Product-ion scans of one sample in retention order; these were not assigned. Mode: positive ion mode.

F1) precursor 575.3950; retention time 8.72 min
msms = [(447.293, 999), (117.098, 857), (573.431, 857), (505.329, 721), (331.212, 673), (87.050, 604), (133.092, 557), (573.361, 547), (389.255, 540), (572.040, 461)]

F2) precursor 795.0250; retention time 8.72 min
msms = [(795.023, 999), (117.098, 117), (447.296, 67), (233.178, 59), (389.253, 57), (175.138, 53), (186.130, 44), (753.457, 43), (99.088, 42), (157.110, 36)]

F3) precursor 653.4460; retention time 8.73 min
msms = [(117.097, 999), (389.255, 997), (595.731, 700), (447.300, 686), (177.120, 670), (505.337, 665), (650.418, 615), (175.138, 573), (596.067, 518), (87.050, 497)]

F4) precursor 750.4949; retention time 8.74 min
msms = [(750.495, 999), (747.818, 111), (747.488, 102), (748.157, 97), (117.097, 93), (175.138, 56), (748.487, 49), (433.244, 37), (723.447, 35), (447.293, 34)]

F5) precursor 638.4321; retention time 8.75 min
msms = [(117.098, 999), (175.137, 865), (389.252, 589), (447.294, 473), (89.067, 455), (313.200, 442), (505.335, 431), (115.082, 425), (635.742, 423), (563.381, 407)]

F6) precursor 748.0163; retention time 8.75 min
msms = [(745.183, 999), (117.097, 659), (175.139, 652), (744.843, 577), (745.510, 488), (745.852, 424), (233.179, 302), (99.086, 247), (433.243, 232), (447.296, 209)]

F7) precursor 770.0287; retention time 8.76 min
msms = [(117.097, 999), (766.525, 715), (175.138, 594), (767.019, 489), (157.128, 365), (233.180, 342), (115.081, 322), (709.432, 303), (389.253, 293), (651.401, 247)]

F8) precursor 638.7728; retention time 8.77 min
msms = [(389.255, 999), (117.098, 996), (175.138, 969), (447.295, 897), (505.338, 615), (563.374, 615), (133.092, 549), (233.180, 480), (597.348, 455), (635.742, 415)]

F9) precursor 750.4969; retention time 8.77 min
msms = [(750.494, 999), (747.487, 111), (747.822, 95), (748.153, 88), (117.097, 59), (186.131, 51), (175.138, 41), (447.293, 41), (748.487, 36), (607.366, 33)]

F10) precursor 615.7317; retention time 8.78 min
msms = [(615.729, 999), (117.097, 204), (175.138, 159), (389.254, 148), (447.294, 144), (313.203, 108), (87.051, 95), (563.362, 88), (505.337, 80), (505.299, 79)]

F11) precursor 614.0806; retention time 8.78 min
msms = [(611.069, 999), (610.736, 919), (611.405, 519), (611.740, 224), (612.071, 164), (447.291, 154), (389.258, 113), (175.138, 109), (505.331, 106), (117.097, 102)]

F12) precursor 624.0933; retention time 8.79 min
msms = [(117.096, 999), (447.295, 924), (175.139, 917), (622.029, 898), (389.251, 887), (133.092, 682), (621.424, 678), (115.081, 566), (505.339, 549), (563.376, 535)]

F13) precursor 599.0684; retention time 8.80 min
msms = [(596.058, 999), (596.394, 923), (596.729, 599), (117.097, 330), (389.253, 305), (175.137, 297), (597.060, 233), (447.290, 215), (331.211, 205), (363.167, 187)]

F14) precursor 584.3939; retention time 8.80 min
msms = [(582.372, 999), (582.869, 534), (581.718, 296), (581.379, 262), (117.096, 258), (299.142, 245), (582.047, 244), (505.337, 240), (175.138, 232), (447.297, 222)]

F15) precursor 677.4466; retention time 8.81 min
msms = [(677.448, 999), (641.442, 233), (117.098, 161), (641.940, 147), (674.103, 109), (674.442, 108), (674.779, 103), (157.129, 85), (175.138, 80), (389.253, 73)]

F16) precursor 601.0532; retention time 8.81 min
msms = [(601.052, 999), (447.294, 191), (117.097, 189), (175.137, 134), (389.253, 133), (313.203, 124), (331.214, 108), (421.209, 97), (512.317, 94), (505.333, 93)]

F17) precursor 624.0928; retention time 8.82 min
msms = [(117.096, 999), (622.031, 682), (447.292, 576), (389.255, 514), (175.138, 506), (505.336, 505), (621.418, 467), (437.234, 461), (563.377, 416), (115.082, 375)]

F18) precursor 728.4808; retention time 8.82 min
msms = [(728.481, 999), (117.097, 65), (505.300, 39), (175.138, 39), (389.255, 38), (621.384, 37), (233.178, 35), (563.339, 35), (389.219, 33), (447.261, 33)]

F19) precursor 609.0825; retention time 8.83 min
msms = [(117.097, 999), (389.251, 870), (505.336, 857), (447.294, 839), (175.137, 758), (331.210, 682), (115.082, 574), (233.177, 558), (393.212, 558), (313.198, 511)]

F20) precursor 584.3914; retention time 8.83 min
msms = [(581.714, 999), (582.369, 902), (581.382, 728), (299.141, 589), (582.874, 495), (582.055, 470), (505.336, 263), (447.293, 256), (389.251, 255), (117.098, 221)]

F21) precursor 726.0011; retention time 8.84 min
msms = [(117.097, 999), (175.138, 699), (447.297, 389), (505.300, 355), (722.486, 340), (233.178, 337), (563.343, 287), (157.128, 280), (447.256, 266), (115.080, 262)]

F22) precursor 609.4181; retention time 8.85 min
msms = [(117.097, 999), (447.290, 731), (389.254, 729), (505.335, 717), (175.138, 439), (331.214, 370), (567.334, 370), (469.289, 346), (89.066, 345), (563.375, 345)]

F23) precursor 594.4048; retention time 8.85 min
msms = [(447.295, 999), (117.097, 823), (505.333, 815), (389.254, 733), (581.354, 625), (175.139, 606), (133.091, 414), (177.119, 407), (563.369, 404), (591.041, 386)]

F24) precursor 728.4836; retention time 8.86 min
msms = [(728.483, 999), (117.097, 104), (175.140, 86), (389.252, 45), (447.290, 43), (505.332, 42), (157.128, 40), (621.392, 38), (679.418, 33), (186.130, 32)]

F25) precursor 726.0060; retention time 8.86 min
msms = [(722.499, 999), (175.137, 954), (117.097, 875), (722.992, 696), (233.179, 466), (563.340, 425), (157.127, 411), (99.086, 374), (447.293, 361), (175.103, 344)]

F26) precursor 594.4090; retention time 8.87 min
msms = [(117.097, 999), (447.294, 963), (389.250, 868), (505.333, 779), (591.386, 500), (349.186, 497), (563.378, 464), (313.205, 451), (581.349, 392), (371.241, 374)]

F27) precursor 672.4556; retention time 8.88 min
msms = [(670.459, 999), (669.444, 235), (669.955, 118), (117.098, 82), (175.138, 82), (133.091, 70), (669.095, 65), (669.763, 64), (614.750, 61), (157.130, 56)]

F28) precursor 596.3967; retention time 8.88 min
msms = [(596.394, 999), (389.251, 147), (117.097, 143), (505.331, 115), (175.138, 113), (447.291, 109), (331.210, 83), (581.353, 76), (563.376, 70), (371.243, 60)]

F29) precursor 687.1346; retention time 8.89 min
msms = [(117.097, 999), (629.760, 909), (629.424, 879), (684.103, 724), (685.213, 683), (133.091, 669), (115.082, 655), (175.138, 653), (684.453, 610), (389.252, 567)]

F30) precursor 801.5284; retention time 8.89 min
msms = [(801.529, 999), (117.097, 101), (389.253, 58), (175.139, 50), (447.299, 41), (233.179, 41), (505.339, 40), (767.476, 39), (709.432, 38), (651.394, 36)]

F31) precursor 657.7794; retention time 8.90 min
msms = [(117.097, 999), (133.092, 701), (654.759, 568), (175.139, 562), (389.252, 500), (655.093, 480), (505.334, 466), (447.292, 433), (89.067, 424), (177.118, 409)]

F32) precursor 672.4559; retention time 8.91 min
msms = [(670.459, 999), (669.445, 254), (669.949, 137), (117.098, 121), (447.296, 88), (669.759, 83), (389.254, 74), (157.128, 72), (175.140, 69), (505.341, 65)]

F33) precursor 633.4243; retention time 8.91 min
msms = [(630.414, 999), (630.079, 551), (630.749, 521), (117.098, 255), (631.085, 217), (175.140, 211), (447.288, 196), (103.046, 186), (389.252, 183), (505.341, 163)]

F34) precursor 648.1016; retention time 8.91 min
msms = [(645.092, 999), (644.759, 669), (645.427, 554), (645.759, 322), (646.097, 103), (117.098, 93), (175.138, 93), (505.331, 77), (447.292, 74), (115.081, 67)]

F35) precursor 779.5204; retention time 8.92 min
msms = [(779.517, 999), (117.097, 87), (175.137, 69), (389.253, 51), (186.129, 48), (115.083, 44), (157.127, 44), (233.181, 44), (447.293, 39), (505.335, 35)]

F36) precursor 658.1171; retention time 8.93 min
msms = [(117.097, 999), (389.253, 975), (447.295, 955), (133.091, 945), (175.139, 896), (505.339, 723), (313.204, 655), (563.376, 640), (655.413, 591), (89.067, 457)]

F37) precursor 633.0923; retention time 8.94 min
msms = [(630.084, 999), (630.417, 881), (630.751, 460), (631.086, 219), (117.098, 186), (447.296, 144), (175.137, 118), (505.339, 115), (631.414, 115), (389.253, 99)]

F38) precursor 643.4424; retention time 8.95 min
msms = [(117.097, 999), (175.138, 933), (133.091, 847), (389.254, 585), (177.118, 578), (447.291, 523), (640.421, 519), (505.333, 497), (99.087, 446), (157.127, 445)]

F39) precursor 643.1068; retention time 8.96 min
msms = [(175.138, 999), (447.295, 787), (389.255, 621), (117.097, 585), (133.092, 554), (640.422, 471), (505.337, 469), (115.082, 461), (640.078, 421), (563.374, 370)]

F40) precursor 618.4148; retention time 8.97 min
msms = [(615.403, 999), (615.742, 996), (616.075, 805), (616.409, 320), (117.096, 304), (505.340, 275), (447.297, 240), (389.249, 180), (363.166, 169), (563.382, 158)]

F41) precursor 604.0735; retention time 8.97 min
msms = [(447.298, 999), (601.061, 974), (175.138, 782), (117.097, 764), (87.051, 691), (600.724, 662), (601.400, 645), (389.251, 559), (505.339, 554), (461.275, 485)]

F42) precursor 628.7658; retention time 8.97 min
msms = [(117.097, 999), (447.298, 699), (625.405, 695), (625.752, 695), (389.256, 641), (133.092, 590), (175.139, 554), (505.331, 524), (233.179, 458), (621.418, 425)]

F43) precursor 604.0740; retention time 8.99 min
msms = [(600.734, 999), (601.063, 984), (601.394, 872), (447.296, 627), (175.139, 550), (117.098, 509), (389.257, 485), (505.332, 382), (87.052, 295), (563.383, 281)]

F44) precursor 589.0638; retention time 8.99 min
msms = [(299.142, 999), (300.146, 957), (117.097, 687), (586.052, 604), (447.297, 561), (389.253, 532), (586.391, 470), (175.139, 458), (331.212, 448), (505.338, 353)]

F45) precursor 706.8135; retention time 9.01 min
msms = [(117.098, 999), (133.092, 900), (175.138, 896), (89.066, 621), (115.082, 494), (670.459, 467), (99.088, 411), (87.053, 408), (177.118, 399), (157.129, 360)]

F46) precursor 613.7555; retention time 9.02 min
msms = [(611.392, 999), (611.893, 656), (175.138, 495), (447.296, 486), (505.328, 420), (133.094, 395), (389.250, 351), (610.733, 350), (117.097, 311), (563.373, 293)]

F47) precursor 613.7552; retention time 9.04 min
msms = [(611.389, 999), (447.295, 649), (389.252, 631), (611.891, 590), (117.098, 566), (505.332, 365), (563.377, 355), (133.091, 345), (175.137, 342), (331.212, 297)]

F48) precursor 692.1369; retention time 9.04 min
msms = [(117.097, 999), (175.138, 717), (688.779, 690), (133.091, 614), (689.119, 541), (389.252, 414), (115.082, 409), (689.454, 401), (505.342, 376), (447.291, 375)]

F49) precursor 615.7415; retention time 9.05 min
msms = [(615.742, 999), (447.295, 251), (389.251, 187), (505.329, 126), (117.097, 116), (563.369, 94), (313.201, 90), (175.137, 86), (133.093, 83), (581.354, 80)]

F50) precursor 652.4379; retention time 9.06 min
msms = [(649.764, 999), (649.430, 887), (175.139, 799), (650.418, 674), (650.099, 648), (389.253, 549), (447.295, 546), (133.093, 519), (505.327, 495), (115.081, 460)]

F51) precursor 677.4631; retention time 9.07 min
msms = [(117.097, 999), (674.443, 838), (133.093, 583), (674.106, 568), (447.296, 475), (175.139, 459), (674.774, 405), (89.067, 390), (99.086, 390), (115.081, 389)]

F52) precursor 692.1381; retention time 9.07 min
msms = [(117.097, 999), (175.138, 890), (447.290, 722), (688.782, 476), (505.336, 468), (689.124, 451), (689.452, 439), (233.179, 438), (133.091, 425), (389.258, 415)]

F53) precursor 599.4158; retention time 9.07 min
msms = [(447.295, 999), (117.097, 819), (175.138, 804), (505.334, 690), (563.382, 621), (389.253, 596), (331.215, 573), (596.389, 537), (595.365, 485), (537.324, 479)]

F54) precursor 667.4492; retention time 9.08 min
msms = [(664.440, 999), (664.105, 785), (664.774, 592), (665.109, 333), (665.442, 149), (117.098, 103), (447.301, 83), (389.254, 71), (175.140, 62), (505.324, 57)]

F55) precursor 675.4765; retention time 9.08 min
msms = [(175.138, 999), (117.097, 855), (133.091, 629), (673.956, 550), (99.086, 521), (673.433, 501), (672.419, 469), (673.773, 457), (89.067, 423), (157.128, 382)]

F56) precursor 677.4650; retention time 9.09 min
msms = [(117.097, 999), (447.294, 691), (133.092, 616), (674.444, 529), (175.137, 513), (99.087, 493), (115.082, 462), (505.342, 385), (177.117, 378), (157.127, 330)]

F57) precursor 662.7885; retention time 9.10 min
msms = [(117.098, 999), (659.767, 975), (659.437, 873), (115.082, 806), (175.138, 796), (133.092, 566), (447.291, 547), (233.179, 500), (87.052, 456), (389.252, 453)]

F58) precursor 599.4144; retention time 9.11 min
msms = [(117.097, 999), (596.387, 823), (389.256, 821), (447.295, 809), (505.333, 597), (175.138, 527), (448.298, 490), (596.049, 474), (363.202, 467), (563.377, 467)]

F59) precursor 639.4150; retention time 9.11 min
msms = [(639.415, 999), (87.051, 191), (637.681, 160), (117.097, 156), (389.253, 142), (505.334, 127), (447.297, 125), (637.433, 121), (157.127, 89), (563.381, 86)]

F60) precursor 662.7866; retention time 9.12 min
msms = [(117.097, 999), (133.091, 724), (447.290, 648), (175.138, 640), (389.250, 617), (99.087, 531), (659.432, 522), (505.338, 519), (621.423, 513), (659.762, 502)]

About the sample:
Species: Mus musculus
Mass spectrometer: impact
This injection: treatment: uninfected control; extract: 50% methanol; time: day 21 post-infection; latitude and longitude as deposited: 32.84 N, 117.26 W; method: LC-MS C18 positive ESI, maXis Impact; health: healthy; material: feces; infection phase: post
Tags: Chagas, fecal, Trypanosoma cruzi
